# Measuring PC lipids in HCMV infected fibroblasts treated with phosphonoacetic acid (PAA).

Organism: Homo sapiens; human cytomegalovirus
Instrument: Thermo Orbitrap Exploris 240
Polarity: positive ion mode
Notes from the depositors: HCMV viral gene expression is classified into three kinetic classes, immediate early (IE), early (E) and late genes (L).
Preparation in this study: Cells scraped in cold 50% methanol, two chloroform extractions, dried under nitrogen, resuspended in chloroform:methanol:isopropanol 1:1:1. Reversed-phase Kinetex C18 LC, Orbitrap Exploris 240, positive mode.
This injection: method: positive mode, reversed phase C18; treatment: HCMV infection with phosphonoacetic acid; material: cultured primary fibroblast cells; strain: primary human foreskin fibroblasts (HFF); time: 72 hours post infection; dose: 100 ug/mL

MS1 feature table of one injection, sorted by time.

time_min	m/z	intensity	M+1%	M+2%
5.07	475.297	1.6e5	-	-
5.07	601.440	1.5e5	-	-
5.07	534.370	8.9e4	-	-
5.07	297.219	7.6e4	-	-
5.07	566.888	7.6e4	-	-
5.07	249.185	6.9e4	-	-
5.07	356.352	6.6e4	-	-
5.08	278.245	6.8e5	-	-
5.08	482.405	2.2e5	-	-
5.08	663.522	9.5e4	-	-
5.08	394.294	9.3e4	-	-
5.08	310.310	6.5e4	-	-
5.08	289.210	6.0e4	-	-
5.10	326.305	3.9e5	34	-
5.10	399.308	2.4e5	-	-
5.10	251.047	2.0e5	-	-
5.10	434.339	1.2e5	-	-
5.10	774.594	1.1e5	-	-
5.10	336.326	1.0e5	-	-
5.12	504.306	6.8e5	25	-
5.12	730.568	1.5e5	-	-
5.12	662.263	1.3e5	-	-
5.12	512.523	1.3e5	-	-
5.12	251.164	9.2e4	-	-
5.13	452.394	1.6e5	-	-
5.13	506.360	1.6e5	-	-
5.13	557.413	1.1e5	-	-
5.15	526.288	4.2e5	25	-
5.15	390.358	3.7e5	-	-
5.15	257.248	2.8e5	-	-
5.15	432.405	2.8e5	-	-
5.15	496.421	2.2e5	-	-
5.15	221.117	1.3e5	-	-
5.15	483.224	1.3e5	-	-
5.15	908.258	1.1e5	-	-
5.15	203.143	1.0e5	-	-
5.16	743.543	7.0e5	53	12
5.16	546.353	3.7e5	50	-
5.16	239.237	2.3e5	-	-
5.16	379.263	2.3e5	-	-
5.16	238.167	9.5e4	-	-
5.16	883.522	9.2e4	-	-
5.16	663.454	6.1e4	-	-
5.18	337.271	2.0e5	-	-
5.18	508.340	1.7e5	-	-
5.18	418.389	1.7e5	-	-
5.18	404.373	1.6e5	-	-
5.18	686.541	1.5e5	-	-
5.18	374.307	1.5e5	-	-
5.18	682.327	1.2e5	-	-
5.18	578.441	1.1e5	-	-
5.18	343.211	7.9e4	-	-
5.20	489.241	1.7e5	-	-
5.20	608.522	1.1e5	-	-
5.20	420.332	1.1e5	-	-
5.20	487.360	1.0e5	-	-
5.20	288.922	1.0e5	-	-
5.20	265.253	8.9e4	-	-
5.20	220.178	6.2e4	-	-
5.21	636.554	1.1e5	-	-
5.21	367.376	7.1e4	-	-
5.23	550.387	5.7e5	34	-
5.23	447.347	1.2e5	-	-
5.23	642.515	1.2e5	-	-
5.24	219.174	3.3e5	-	-
5.24	548.426	1.1e5	-	-
5.24	279.093	6.4e4	-	-
5.26	598.489	1.1e5	-	-
5.26	428.385	9.1e4	-	-
5.28	513.843	1.2e5	-	-
5.28	908.259	1.0e5	-	-
5.28	748.036	7.1e4	-	-
5.29	379.282	1.8e5	-	-
5.29	769.548	1.2e5	-	-
5.29	554.462	1.2e5	-	-
5.29	244.227	9.8e4	-	-
5.29	343.169	9.2e4	-	-
5.29	321.315	8.9e4	-	-
5.31	225.196	4.3e5	-	-
5.31	803.601	1.0e5	-	-
5.31	411.308	8.8e4	-	-
5.31	332.331	8.5e4	-	-
5.32	408.368	6.3e5	25	-
5.32	429.298	5.9e5	19	-
5.32	478.446	5.0e5	28	-
5.32	725.521	1.9e5	75	-
5.32	614.484	9.4e4	-	-
5.32	326.378	7.9e4	-	-
5.32	444.424	6.4e4	-	-
5.34	464.431	4.9e5	34	-
5.34	703.507	3.0e5	70	-
5.34	696.481	1.3e5	-	-
5.34	433.368	1.1e5	-	-
5.34	279.249	8.3e4	-	-
5.36	466.329	3.9e5	23	-
5.36	681.495	2.4e5	87	-
5.36	577.447	1.6e5	-	-
5.36	419.316	7.8e4	-	-
5.37	383.313	3.6e5	29	-
5.37	659.481	3.4e5	53	-
5.37	303.225	1.5e5	-	-
5.37	385.351	1.4e5	-	-
5.37	439.320	1.0e5	-	-
5.37	687.202	9.6e4	-	-
5.37	938.563	8.1e4	-	-
5.37	363.287	6.7e4	-	-
5.37	297.279	6.6e4	-	-
5.39	637.468	4.4e5	60	-
5.39	628.194	2.4e5	55	42
5.39	335.222	8.7e4	-	-
5.39	228.196	8.6e4	-	-
5.39	907.261	7.9e4	-	-
5.39	445.120	7.0e4	-	-
5.39	512.415	6.5e4	-	-
5.40	615.455	4.1e5	67	-
5.40	345.300	2.9e5	-	-
5.40	327.289	2.7e5	24	-
5.40	606.468	2.3e5	66	-
5.40	430.914	2.0e5	-	-
5.40	539.551	1.8e5	-	-
5.40	722.497	1.5e5	-	-
5.40	491.457	1.4e5	-	-
5.42	417.358	3.0e5	28	-
5.42	369.298	2.3e5	-	-
5.42	352.897	1.1e5	-	-
5.42	357.384	9.4e4	-	-
5.42	564.425	9.3e4	-	-
5.42	269.247	7.4e4	-	-
5.44	593.442	4.1e5	65	-
5.44	476.431	2.3e5	-	-
5.44	518.478	2.3e5	-	-
5.44	510.392	1.9e5	-	-
5.44	210.205	1.1e5	-	-
5.45	635.489	1.6e5	-	-
5.45	257.188	1.5e5	-	-
5.45	434.384	1.4e5	-	-
5.45	328.321	1.3e5	-	-
5.47	415.342	8.0e5	38	-
5.47	534.472	4.4e5	39	-
5.47	571.429	4.2e5	74	-
5.47	471.308	2.8e5	-	-
5.47	506.441	2.5e5	-	-
5.47	520.457	1.9e5	-	-
5.47	270.279	1.9e5	-	-
5.47	311.098	1.8e5	-	-
5.47	433.352	1.6e5	-	-
5.47	256.046	1.4e5	-	-
5.47	1180.802	1.3e5	-	-
5.47	566.888	9.3e4	-	-
5.47	628.859	8.5e4	-	-
5.48	1138.755	4.4e5	98	34
5.48	283.263	2.8e5	-	-
5.48	294.939	2.0e5	-	-
5.48	1124.825	1.3e5	-	-
5.48	311.179	1.2e5	-	-
5.48	699.256	9.4e4	-	-
5.50	549.416	3.4e5	70	-
5.50	483.347	2.0e5	-	-
5.50	424.897	1.5e5	-	-
5.52	527.403	4.2e5	-	-
5.52	337.271	4.0e5	-	-
5.52	664.510	2.6e5	-	-
5.52	355.261	2.2e5	-	-
5.52	279.093	6.1e4	-	-
5.53	384.347	4.5e5	-	-
5.53	362.926	1.8e5	-	-
5.53	334.332	1.7e5	-	-
5.53	447.347	1.4e5	-	-
5.53	340.348	1.3e5	-	-
5.55	729.564	6.8e5	73	-
5.55	471.452	3.7e5	50	-
5.55	443.421	2.9e5	-	-
5.55	439.462	2.2e5	-	-
5.55	457.436	2.1e5	-	-
5.55	508.376	2.0e5	-	-
5.55	427.339	1.6e5	-	-
5.55	835.238	1.4e5	-	-
5.55	436.355	1.3e5	-	-
5.56	306.277	7.7e5	25	-
5.56	485.467	4.3e5	45	-
5.56	317.241	2.1e5	-	-
5.56	214.216	2.0e5	-	-
5.56	423.326	1.6e5	-	-
5.56	226.217	1.6e5	-	-
5.56	497.382	1.4e5	-	-
5.58	696.554	3.0e5	-	-
5.58	567.582	2.5e5	-	-
5.58	282.222	2.4e5	-	-
5.63	343.321	7.8e5	-	-
5.63	202.180	7.1e5	-	-
5.63	564.426	3.9e5	-	-
5.64	407.294	8.1e5	-	-
5.64	406.329	7.7e5	-	-
5.64	578.441	4.6e5	-	-
5.64	592.457	4.5e5	-	-
5.68	702.213	3.8e5	-	-
5.68	532.436	2.7e5	-	-
5.69	422.326	4.6e5	-	-
5.76	436.342	7.0e5	-	-
5.76	225.196	6.3e5	-	-
